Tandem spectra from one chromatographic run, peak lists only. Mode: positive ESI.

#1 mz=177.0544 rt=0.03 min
++++ [>50%]: 149.0230 | +++ [15-50%]: 96.9608 / 113.9635 / 128.9505 | ++ [4-15%]: 55.9346 / 70.9578 / 89.9397 / 97.9687 / 107.9502 / 114.9712 / 117.9345 / 135.9451 / 141.9585 / 150.0266 / 158.9609 | + [<4%]: 72.9369 / 75.0259 / 78.9969 / 106.9916 / 118.0314 / 159.0799 / 159.9458

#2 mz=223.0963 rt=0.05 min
++++ [>50%]: 149.0231 | +++ [15-50%]: 97.9686 / 113.9635 / 141.9584 | ++ [4-15%]: 137.9639 / 150.0265 / 177.0544 | + [<4%]: 72.9370 / 140.9610 / 182.9614

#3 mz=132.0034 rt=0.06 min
++++ [>50%]: 72.9370 / 113.9635 | +++ [15-50%]: 115.9639 | ++ [4-15%]: 73.0647 / 75.0259 / 78.9988 / 79.9965 / 88.0041 / 89.0018 / 90.9475 / 117.9594 | + [<4%]: 73.9374 / 87.0440 / 114.9664 / 127.9789

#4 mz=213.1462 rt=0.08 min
++++ [>50%]: 131.9297 | +++ [15-50%]: 84.9596 / 113.9637 / 154.9665 / 213.1456 | ++ [4-15%]: 96.9608 / 108.9615 / 113.9403 / 125.9643 / 125.9865 / 126.9718 / 131.9509 / 149.9610 / 172.9774 | + [<4%]: 77.0386 / 83.9294 / 85.9452 / 92.9664 / 95.0488 / 107.0855 / 128.9507 / 130.9328

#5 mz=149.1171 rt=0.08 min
++++ [>50%]: 59.0493 / 73.0647 | +++ [15-50%]: 89.9397 / 104.0085 / 121.0283 / 122.0191 / 130.9663 / 132.0034 | ++ [4-15%]: 72.9369 / 80.9925 / 93.0335 / 96.0330 / 105.0329 / 112.9558 / 113.9636 / 131.0490 / 131.9297 | + [<4%]: 65.0384 / 74.0680 / 87.0438 / 99.0029 / 105.9625

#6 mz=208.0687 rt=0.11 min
++++ [>50%]: 84.9596 | +++ [15-50%]: 125.9861 | ++ [4-15%]: 59.0494 / 73.0647

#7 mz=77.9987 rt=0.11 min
++++ [>50%]: 63.9978 | +++ [15-50%]: 61.0108 | ++ [4-15%]: 56.9648 | + [<4%]: 60.2737 / 62.0184 / 73.3334

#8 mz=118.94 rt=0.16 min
++++ [>50%]: 91.0541 | +++ [15-50%]: 72.9370 / 113.9635 / 115.9640 | ++ [4-15%]: 56.9423 / 56.9649 / 60.9865 / 70.0124 / 88.0040 / 102.0130 | + [<4%]: 58.0653 / 59.9301 / 61.0073 / 74.9528 / 75.0260 / 78.9973 / 90.9474 / 100.1119 / 109.9692 / 118.9425

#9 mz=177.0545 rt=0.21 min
++++ [>50%]: 149.0231 | +++ [15-50%]: 96.9608 / 113.9636 / 117.9346 / 128.9506 / 141.9584 | ++ [4-15%]: 55.9346 / 70.9578 / 72.9371 / 89.9397 / 97.9687 / 107.9503 / 114.9714 / 130.9662 / 135.9452 / 150.0266 / 158.9610 | + [<4%]: 56.9425 / 90.9477 / 127.9795 / 130.9785 / 159.9459

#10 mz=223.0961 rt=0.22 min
++++ [>50%]: 113.9636 / 141.9585 / 149.0232 | +++ [15-50%]: 97.9687 | ++ [4-15%]: 72.9371 / 137.9641 / 150.0266 / 177.0544 | + [<4%]: 56.9424 / 127.9790 / 159.9692

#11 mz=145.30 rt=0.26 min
++++ [>50%]: 103.9554 | +++ [15-50%]: 104.0085 / 121.9660 / 122.0190 | ++ [4-15%]: 62.9291 / 67.9348 / 85.9450 / 100.0754 / 100.1117 / 108.9611 / 113.9634 / 126.9719 / 131.9614 | + [<4%]: 60.9865 / 136.0345

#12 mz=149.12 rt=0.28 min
++++ [>50%]: 59.0493 / 73.0646 | +++ [15-50%]: 72.9370 / 89.9397 / 104.0084 / 113.9634 / 121.0281 / 130.9662 / 131.9296 / 132.0033 | ++ [4-15%]: 71.9290 / 90.9031 / 96.0328 / 105.0325 / 112.9558 / 122.0193 / 131.0489 | + [<4%]: 74.0678 / 80.9922 / 84.9596 / 87.0437 / 107.9501

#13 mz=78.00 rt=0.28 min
++++ [>50%]: 63.9978 | +++ [15-50%]: 61.0106 | ++ [4-15%]: 55.2575 / 56.9649

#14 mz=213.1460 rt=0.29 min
++++ [>50%]: 131.9296 | +++ [15-50%]: 84.9594 / 113.9635 / 154.9666 | ++ [4-15%]: 90.9032 / 108.9612 / 113.9403 / 125.9637 / 126.9714 / 131.9503 / 149.9402 / 172.9774 / 213.1461 | + [<4%]: 72.9370 / 77.0384 / 85.9451 / 92.9664 / 93.0700 / 95.0856 / 110.9770 / 125.9860 / 128.9506

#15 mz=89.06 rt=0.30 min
++++ [>50%]: 72.0442 | +++ [15-50%]: 56.9649 / 61.0283 / 70.0650 / 72.9370

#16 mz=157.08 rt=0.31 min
++++ [>50%]: 111.9681 / 115.9639 | +++ [15-50%]: 72.9371 / 74.9376 / 95.9732 / 113.9634 / 157.0832 | ++ [4-15%]: 54.9471 / 56.9650 / 69.0697 / 70.9417 / 73.9375 / 78.9968 / 97.0647 / 97.9532 / 106.9917 / 111.0803 / 114.9652 / 121.1012 / 125.9839 / 139.9629 | + [<4%]: 139.1117

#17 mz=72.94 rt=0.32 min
++++ [>50%]: 72.9368 | +++ [15-50%]: 53.1282 / 55.0544 / 67.3633 / 72.9404 | ++ [4-15%]: 50.9049 / 51.4147 / 54.4405 / 55.6725 / 55.7229

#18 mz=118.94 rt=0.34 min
++++ [>50%]: 91.0540 | +++ [15-50%]: 72.9370 / 88.0040 / 113.9634 / 115.9640 | ++ [4-15%]: 56.9422 / 58.0652 / 72.0805 / 75.0257 / 78.9987 / 90.9477 | + [<4%]: 56.9649 / 59.0492 / 59.0730 / 60.9868 / 74.9527 / 76.9327 / 92.0576 / 98.9607 / 100.9567 / 109.9696 / 118.9423

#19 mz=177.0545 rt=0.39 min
++++ [>50%]: 113.9635 / 149.0231 | +++ [15-50%]: 96.9608 / 97.9687 / 117.9346 / 128.9505 / 141.9585 | ++ [4-15%]: 55.9346 / 70.9578 / 72.9370 / 89.9398 / 107.9502 / 114.9714 / 130.9662 / 130.9785 / 135.9452 / 150.0267 / 158.9610 | + [<4%]: 56.9425 / 90.9477 / 127.9788 / 159.9459

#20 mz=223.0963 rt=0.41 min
++++ [>50%]: 113.9635 / 141.9584 / 149.0231 | +++ [15-50%]: 97.9686 | ++ [4-15%]: 56.9424 / 72.9370 / 137.9639 / 150.0265 / 177.0544 | + [<4%]: 111.9680 / 127.9790 / 139.9630 / 140.9613 / 159.9693

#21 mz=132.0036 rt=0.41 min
++++ [>50%]: 72.9370 / 113.9635 | ++ [4-15%]: 78.9988 / 88.0041 / 90.9475 / 115.9638 / 117.9592 | + [<4%]: 73.9375 / 89.0018 / 114.9663 / 127.9791

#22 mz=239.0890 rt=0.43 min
++++ [>50%]: 105.0334 / 163.0751 | +++ [15-50%]: 59.0492 / 113.9639 / 162.9696 / 198.0218 / 239.0904 | ++ [4-15%]: 91.0545 / 103.0753 / 155.9750 / 193.0168 | + [<4%]: 67.0545 / 119.0860

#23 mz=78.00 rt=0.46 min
++++ [>50%]: 63.9978 | +++ [15-50%]: 56.9648 / 61.0105 | ++ [4-15%]: 58.3074

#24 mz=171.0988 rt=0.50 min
++++ [>50%]: 130.9662 | +++ [15-50%]: 72.9370 / 89.9397 / 112.9556 / 128.9505 / 129.9588 | ++ [4-15%]: 69.0697 / 71.9291 / 88.9320 / 96.9608 / 99.9478 / 113.9632 / 130.0079 / 148.9766 / 171.0986 | + [<4%]: 88.9524 / 90.9474 / 93.0696 / 98.9610 / 107.0854 / 107.9500 / 109.9584

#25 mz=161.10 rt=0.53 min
++++ [>50%]: 113.9635 | +++ [15-50%]: 72.9370 / 84.9595 / 97.9686 | ++ [4-15%]: 56.9424 / 99.9690 / 114.9650 / 118.0316 / 127.9791 / 133.0644 / 141.9583 | + [<4%]: 75.0259 / 90.9475 / 92.0523 / 98.9611 / 115.9621 / 117.9796 / 142.9609

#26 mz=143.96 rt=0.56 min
++++ [>50%]: 84.9596 | +++ [15-50%]: 103.9554 | ++ [4-15%]: 55.0544 / 61.0074 / 62.9291 / 70.0125 / 85.9452 / 102.0128 / 104.0085 / 108.9612 / 121.9659 / 122.0190 / 126.9721 | + [<4%]: 56.9649 / 67.9348 / 79.0175 / 83.0854 / 84.9373 / 97.1012 / 113.9634 / 125.0957 / 131.9614

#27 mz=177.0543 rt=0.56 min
++++ [>50%]: 149.0230 | +++ [15-50%]: 96.9608 / 113.9635 / 117.9345 / 128.9504 / 141.9583 | ++ [4-15%]: 55.9346 / 70.9578 / 72.9369 / 89.9396 / 97.9686 / 107.9503 / 114.9714 / 130.9666 / 135.9451 / 150.0263 / 158.9614 | + [<4%]: 88.9682 / 90.9474 / 124.9667 / 130.9776 / 159.9460

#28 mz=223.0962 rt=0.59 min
++++ [>50%]: 141.9584 / 149.0231 | +++ [15-50%]: 97.9686 / 113.9635 | ++ [4-15%]: 72.9371 / 137.9637 / 150.0265 / 177.0544 | + [<4%]: 56.9424 / 96.9716 / 127.9792 / 140.9613 / 159.9686

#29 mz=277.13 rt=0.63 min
++++ [>50%]: 157.0492 | +++ [15-50%]: 115.0388 / 129.0179 / 235.8697 | ++ [4-15%]: 105.0181 / 111.0075 / 133.0494 / 158.0531 / 173.8695 / 179.8800 / 189.0202 / 195.9116 / 197.8910 / 207.0320 / 213.9225 / 253.8805 | + [<4%]: 139.0029

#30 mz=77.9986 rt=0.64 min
++++ [>50%]: 63.9978 | +++ [15-50%]: 61.0107 | ++ [4-15%]: 50.1891 / 51.1715 / 53.1521 / 54.2057 / 56.9650 / 57.3962 / 70.6771 / 75.7376

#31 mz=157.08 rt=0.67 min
++++ [>50%]: 111.9682 / 115.9639 / 157.0834 | +++ [15-50%]: 72.9371 / 74.9376 / 95.9734 / 113.9634 | ++ [4-15%]: 54.9469 / 56.9650 / 69.0700 / 70.9418 / 73.9373 / 78.9969 / 81.0696 / 93.0697 / 97.0645 / 97.9532 / 106.9918 / 111.0802 / 114.9651 / 125.9836 / 139.9631

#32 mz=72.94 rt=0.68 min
++++ [>50%]: 72.9370 | +++ [15-50%]: 50.8870 / 55.0542 / 65.1450

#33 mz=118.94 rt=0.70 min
++++ [>50%]: 91.0541 | +++ [15-50%]: 56.9424 / 72.9370 / 113.9639 / 115.9640 | ++ [4-15%]: 56.9649 / 59.9303 / 74.9529 / 75.0260 / 78.9988 / 88.0039 / 90.9475 / 100.9569 / 102.0129 / 118.9429 | + [<4%]: 58.0653 / 60.9865 / 61.0072 / 85.0072 / 85.1061 / 92.0573 / 100.1115

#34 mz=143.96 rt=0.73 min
++++ [>50%]: 84.9595 | +++ [15-50%]: 103.9554 | ++ [4-15%]: 55.0543 / 62.9290 / 85.9451 / 97.1010 / 104.0084 / 108.9614 / 121.9660 / 122.0189 / 126.9719 | + [<4%]: 61.0073 / 67.9348 / 81.0696 / 83.0853 / 84.9372 / 102.0130 / 124.9561 / 125.0959

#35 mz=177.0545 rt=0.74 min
++++ [>50%]: 149.0230 | +++ [15-50%]: 96.9608 / 113.9635 / 117.9345 / 128.9505 | ++ [4-15%]: 55.9346 / 70.9578 / 72.9370 / 89.9396 / 97.9686 / 107.9501 / 114.9714 / 135.9451 / 141.9583 / 150.0266 / 158.9609 | + [<4%]: 88.9680 / 106.9917 / 130.9664 / 130.9788 / 159.0799 / 159.9456

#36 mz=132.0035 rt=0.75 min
++++ [>50%]: 72.9370 / 113.9635 | +++ [15-50%]: 115.9639 | ++ [4-15%]: 78.9988 / 79.9966 / 88.0041 / 89.0018 / 90.9476 / 117.9593 | + [<4%]: 73.9375 / 75.0259 / 86.9525 / 114.9662 / 127.9791

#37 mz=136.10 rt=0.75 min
++++ [>50%]: 73.0647 | +++ [15-50%]: 56.9425 / 72.9371 / 74.9527 / 89.0596 / 90.9476 | ++ [4-15%]: 55.9347 / 74.0680 / 100.9320 / 118.0318 / 118.9425 | + [<4%]: 59.0493 / 75.0260 / 76.9329 / 81.0699 / 90.0627 / 91.0541 / 92.0527 / 107.0490 / 117.0908 / 117.9594

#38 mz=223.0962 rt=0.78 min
++++ [>50%]: 149.0232 | +++ [15-50%]: 97.9687 / 113.9636 / 141.9585 | ++ [4-15%]: 137.9641 / 150.0266 / 177.0544 | + [<4%]: 72.9371 / 127.9789

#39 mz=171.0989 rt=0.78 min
++++ [>50%]: 130.9663 | +++ [15-50%]: 72.9370 / 89.9398 / 112.9557 / 128.9505 | ++ [4-15%]: 69.0698 / 84.9595 / 88.9524 / 89.0706 / 93.0698 / 96.9608 / 98.9612 / 99.9479 / 107.0854 / 109.9585 / 113.9637 / 125.0958 / 129.9590 / 130.0077 / 135.1166 / 148.9768 / 171.0990

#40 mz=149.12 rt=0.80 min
++++ [>50%]: 73.0647 | +++ [15-50%]: 59.0493 / 89.9398 / 113.9635 / 121.0280 / 130.9662 / 132.0035 | ++ [4-15%]: 71.9290 / 72.9370 / 80.9927 / 104.0086 / 105.0333 / 112.9556 / 113.9401 / 122.0189 / 131.0489 / 131.9294 | + [<4%]: 65.0384 / 84.9594 / 87.0439 / 93.0333 / 96.0329

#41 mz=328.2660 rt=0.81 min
++++ [>50%]: 98.9840 / 218.8669 / 246.8619 | +++ [15-50%]: 75.0261 / 190.8718 / 208.8824 / 236.8775 / 264.8732 | ++ [4-15%]: 172.8618 / 245.8648 / 286.2196 | + [<4%]: 117.0729 / 189.8754 / 207.8863 / 259.8991 / 263.8749

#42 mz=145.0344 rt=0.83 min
++++ [>50%]: 110.0085 | +++ [15-50%]: 82.0136 / 84.9595 / 128.0190 | ++ [4-15%]: 68.9821 / 86.9926 / 100.0241 / 103.9554 | + [<4%]: 66.0189 / 104.0085

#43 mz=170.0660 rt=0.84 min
++++ [>50%]: 110.0085 | +++ [15-50%]: 82.0136 / 111.0094 / 112.0060 / 128.0190 | ++ [4-15%]: 68.9821 / 83.0141 / 84.0112 / 107.9596 / 128.9506 / 129.0205 / 130.0164 | + [<4%]: 66.0189 / 86.9926 / 96.9608 / 100.0242 / 142.0350

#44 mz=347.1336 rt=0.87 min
++++ [>50%]: 75.0259 / 286.2192 | +++ [15-50%]: 200.9731 / 304.2290 | ++ [4-15%]: 93.0364 / 117.0730 / 182.9620 / 218.9832 / 235.0080 / 287.2216 / 305.2311 | + [<4%]: 76.0253 / 183.0342 / 201.9729 / 240.9541 / 262.1113 / 270.9438 / 279.1253 / 282.8938

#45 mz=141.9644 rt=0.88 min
++++ [>50%]: 82.0137 | +++ [15-50%]: 83.0142 / 84.0112 | ++ [4-15%]: 100.0242 / 113.9635 | + [<4%]: 97.9687 / 99.9350 / 101.0250 / 102.0218

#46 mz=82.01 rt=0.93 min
++++ [>50%]: 71.0290 / 82.0136 | +++ [15-50%]: 62.0239 | ++ [4-15%]: 53.0188 / 58.9979 / 67.0216 | + [<4%]: 69.0315 / 78.0367

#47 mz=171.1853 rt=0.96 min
++++ [>50%]: 112.0060 | +++ [15-50%]: 84.0112 / 130.0164 / 171.1852 | ++ [4-15%]: 70.9796 / 84.9595 / 109.9585 / 111.0094 / 112.9665 / 131.0191 | + [<4%]: 68.0164 / 71.9401 / 88.9524 / 88.9901 / 102.0218 / 110.0086 / 113.0091 / 129.0203 / 144.0319 / 153.9482

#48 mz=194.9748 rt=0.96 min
++++ [>50%]: 109.9585 / 112.0060 | +++ [15-50%]: 112.9666 / 130.0165 / 153.9482 | ++ [4-15%]: 70.9796 / 71.9401 / 84.0112 / 108.9610 / 111.0092 / 113.0093 / 163.0748 | + [<4%]: 68.0164 / 81.0334 / 84.9596 / 102.0216 / 105.9628 / 107.9596 / 113.9633 / 152.9510 / 177.0909

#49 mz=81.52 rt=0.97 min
++++ [>50%]: 62.0239 / 71.0290 | +++ [15-50%]: 53.0188 / 58.9980 | ++ [4-15%]: 67.0216 / 69.0315 / 78.0367

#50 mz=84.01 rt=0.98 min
++++ [>50%]: 84.0113 | +++ [15-50%]: 60.9955 / 63.0227 / 72.0278 / 82.0137 | ++ [4-15%]: 54.0176 / 59.9987 / 62.0239 | + [<4%]: 58.9980 / 60.0216 / 68.0204 / 71.0291 / 79.0355

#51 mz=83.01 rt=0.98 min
++++ [>50%]: 62.0239 / 71.0290 | +++ [15-50%]: 53.0188 / 58.9980 / 63.0227 / 72.0278 | ++ [4-15%]: 54.0175 / 59.9986 / 67.0217 / 78.0367 | + [<4%]: 60.9953 / 69.0314

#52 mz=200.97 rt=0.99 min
++++ [>50%]: 96.9716 / 140.9614 | +++ [15-50%]: 112.9666 / 183.0979 | ++ [4-15%]: 55.9454 / 97.9688 / 99.9355 / 100.9490 / 110.0080 / 113.0085 / 113.9636 / 137.9641 / 142.0349 / 158.9723 / 159.0503 / 160.0523 / 181.7958

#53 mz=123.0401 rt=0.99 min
++++ [>50%]: 68.9822 / 82.0137 | +++ [15-50%]: 86.9926 | ++ [4-15%]: 61.0074 / 69.9828 / 70.0125 / 83.0143 / 100.0242 | + [<4%]: 56.9650 / 79.0179 / 87.9931 / 105.0033

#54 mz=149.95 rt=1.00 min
++++ [>50%]: 110.0084 | +++ [15-50%]: 68.9821 / 82.0136 / 128.0190 | ++ [4-15%]: 66.0189 / 86.9925 / 100.0241 / 114.9874 | + [<4%]: 132.9979

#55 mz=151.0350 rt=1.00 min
++++ [>50%]: 82.0136 / 110.0085 | +++ [15-50%]: 68.9821 / 128.0190 | ++ [4-15%]: 66.0189 / 83.0141 / 86.9926 / 100.0241 / 111.0093 / 114.9875 | + [<4%]: 69.9827 / 132.9980

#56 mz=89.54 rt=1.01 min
++++ [>50%]: 56.9650 | +++ [15-50%]: 71.9402 | ++ [4-15%]: 61.0074 / 70.0125 / 70.9801 / 72.0807 / 82.0136 | + [<4%]: 60.9577 / 71.0290 / 79.0176 / 84.0112

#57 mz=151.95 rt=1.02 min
++++ [>50%]: 82.0136 / 110.0085 | +++ [15-50%]: 68.9821 / 111.0093 / 112.0060 / 128.0189 | ++ [4-15%]: 66.0189 / 69.9828 / 70.9796 / 83.0141 / 84.0112 / 86.9925 / 100.0242 / 114.9875 / 129.0197 | + [<4%]: 87.9931 / 130.0166 / 132.9980

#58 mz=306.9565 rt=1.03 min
++++ [>50%]: 242.9143 | +++ [15-50%]: 180.9134 / 198.9241 / 224.9033 / 241.9539 / 242.9514 | ++ [4-15%]: 197.9278 / 200.9725 / 214.9184 / 229.8929 / 240.9173 / 241.9185 / 243.9148 / 243.9509 / 256.9297 / 260.9243 / 260.9609 / 270.9457 | + [<4%]: 114.9875 / 196.9090 / 199.9246 / 225.9042

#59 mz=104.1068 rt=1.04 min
++++ [>50%]: 68.9821 / 104.1067 | +++ [15-50%]: 86.9925 | ++ [4-15%]: 60.0809 | + [<4%]: 82.0137 / 101.0082

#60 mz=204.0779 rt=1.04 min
++++ [>50%]: 175.0813 / 204.0779 | +++ [15-50%]: 85.0133 / 129.0394 / 131.0552 / 140.9615 / 157.0708 / 176.0828 / 177.0783 | ++ [4-15%]: 84.9595 / 86.0138 / 87.0109 / 96.9718 / 103.0239 / 112.9666 / 130.0405 / 131.0187 / 158.0722 / 159.0680 / 187.0813 | + [<4%]: 132.0566 / 147.0497

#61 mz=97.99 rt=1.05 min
++++ [>50%]: 56.9650 / 71.9401 | +++ [15-50%]: 82.0286 | ++ [4-15%]: 61.0072 / 70.0124 / 78.0368 / 82.0134 / 84.0112 / 89.9506 | + [<4%]: 54.9376 / 60.9955 / 65.9922 / 70.9797 / 72.9368 / 74.9973 / 87.0419

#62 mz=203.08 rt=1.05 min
++++ [>50%]: 203.0761 | +++ [15-50%]: 175.0812 | ++ [4-15%]: 85.0133 / 129.0395 / 157.0707 / 176.0828 | + [<4%]: 84.9592 / 103.0239 / 131.0550 / 175.0447 / 185.0297 / 185.0954

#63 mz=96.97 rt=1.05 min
++++ [>50%]: 56.9649 / 71.9401 / 82.0136 | +++ [15-50%]: 60.9954 / 62.0239 / 70.0124 / 71.0290 | ++ [4-15%]: 55.9455 / 59.9987 / 61.0074 / 65.9922 / 68.9821 / 70.9801 / 72.0277 / 74.9974 / 78.0367 / 79.0177 / 83.0141 / 84.0111 / 86.9925 / 89.9507 / 96.9717

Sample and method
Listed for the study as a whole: Bacteria, Fungi
Mass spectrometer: Q Exactive Plus
Preparation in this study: Wood shavings (20 mg) extracted in 50/50 methanol/water overnight; swabs extracted in ethanol; dried and reconstituted in 5% acetonitrile/water with 0.1% formic acid; reverse phase LC-MS/MS on Q Exactive Plus.
Method: reverse phase LC-MS/MS, Q Exactive Plus
Extract: ethanol swab extract
Material: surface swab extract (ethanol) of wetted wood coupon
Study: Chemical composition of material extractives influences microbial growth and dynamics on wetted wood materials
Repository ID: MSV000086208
